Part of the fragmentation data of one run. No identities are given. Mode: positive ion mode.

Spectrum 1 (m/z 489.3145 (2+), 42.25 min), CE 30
73.029=0.12 / 80.055=0.05 / 80.071=0.04 / 87.045=0.12 / 89.060=1.00 / 91.592=0.20 / 102.068=0.13 / 107.070=0.06 / 112.896=0.05 / 124.081=0.07 / 133.086=0.93 / 149.117=0.09 / 155.100=0.10 / 177.112=0.23 / 192.274=0.05 / 221.139=0.09 / 468.796=0.05 / 540.918=0.05 / 550.692=0.06 / 912.602=0.05 / 962.929=0.05

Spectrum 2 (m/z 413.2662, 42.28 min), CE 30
91.998=0.09 / 167.061=0.10 / 210.971=0.10 / 226.968=0.19 / 251.003=0.74 / 269.014=1.00 / 311.061=0.35 / 379.764=0.09 / 413.268=0.15

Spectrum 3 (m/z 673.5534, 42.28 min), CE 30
81.891=0.88 / 93.992=0.91 / 194.121=0.91 / 377.166=1.00 / 398.349=0.88 / 408.799=0.98

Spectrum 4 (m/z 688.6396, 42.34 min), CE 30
81.071=1.00 / 107.086=0.29 / 109.102=0.42 / 147.117=0.39 / 360.962=0.36

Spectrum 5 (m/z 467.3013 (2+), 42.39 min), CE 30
73.029=0.08 / 80.055=0.11 / 87.045=0.14 / 89.061=1.00 / 91.591=0.06 / 100.795=0.04 / 101.827=0.06 / 102.068=0.14 / 108.559=0.04 / 124.081=0.08 / 133.086=0.83 / 134.089=0.06 / 136.341=0.05 / 139.669=0.05 / 149.118=0.13 / 156.786=0.06 / 158.996=0.05 / 177.113=0.30 / 199.126=0.07 / 221.140=0.06 / 229.065=0.05 / 311.456=0.05 / 448.922=0.05 / 574.329=0.06

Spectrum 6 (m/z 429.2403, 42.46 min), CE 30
56.910=0.38 / 206.108=0.54 / 214.917=0.51 / 259.750=0.63 / 327.078=1.00

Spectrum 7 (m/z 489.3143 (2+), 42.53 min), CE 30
73.029=0.09 / 80.055=0.09 / 84.337=0.05 / 87.045=0.13 / 89.060=1.00 / 91.593=0.32 / 93.498=0.06 / 102.068=0.15 / 107.071=0.07 / 124.081=0.08 / 133.086=0.73 / 149.117=0.15 / 177.112=0.32 / 180.699=0.05 / 199.125=0.08 / 272.656=0.07 / 327.252=0.08 / 400.144=0.06 / 498.454=0.06 / 842.348=0.08

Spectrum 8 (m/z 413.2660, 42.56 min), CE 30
57.004=0.10 / 58.004=0.09 / 60.023=0.09 / 75.069=0.13 / 100.994=0.10 / 117.848=0.11 / 126.148=0.11 / 226.968=0.29 / 251.004=0.78 / 269.014=1.00 / 311.061=0.66 / 413.264=0.17

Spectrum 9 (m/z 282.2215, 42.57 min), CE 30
57.071=0.03 / 60.934=0.04 / 78.966=0.04 / 89.042=0.04 / 93.870=0.04 / 95.086=0.05 / 112.896=0.08 / 150.027=0.04 / 157.090=0.04 / 223.063=0.04 / 225.044=0.07 / 239.096=0.05 / 243.071=0.05 / 282.222=1.00

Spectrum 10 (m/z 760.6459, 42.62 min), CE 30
67.055=0.61 / 95.086=0.77 / 100.005=0.60 / 110.032=0.57 / 177.126=0.90 / 231.966=0.81 / 301.377=0.74 / 549.492=1.00 / 564.525=0.82

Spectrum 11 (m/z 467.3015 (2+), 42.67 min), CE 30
68.205=0.05 / 71.194=0.05 / 73.029=0.10 / 80.055=0.17 / 81.800=0.05 / 82.497=0.05 / 87.045=0.17 / 89.061=1.00 / 90.064=0.05 / 91.592=0.10 / 96.342=0.05 / 99.445=0.05 / 102.068=0.21 / 112.896=0.05 / 124.081=0.12 / 133.086=0.87 / 149.118=0.09 / 155.100=0.06 / 156.184=0.06 / 164.105=0.05 / 177.113=0.30 / 190.121=0.05 / 199.126=0.10 / 261.818=0.06 / 294.958=0.06 / 348.199=0.05 / 527.661=0.08 / 579.516=0.06 / 591.347=0.06 / 593.139=0.06 / 911.167=0.06

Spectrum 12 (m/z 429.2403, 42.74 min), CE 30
57.654=0.37 / 73.758=0.39 / 91.594=1.00 / 101.090=0.41 / 103.032=0.44 / 104.290=0.41 / 327.078=0.81 / 397.593=0.53

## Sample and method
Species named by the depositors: Reticulitermes speratus
Acquired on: Q Exactive
Sample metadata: organism: Reticulitermes speratus; isolate: SQMC_MT548; tissue: Secondary queen midgut content; sex: female
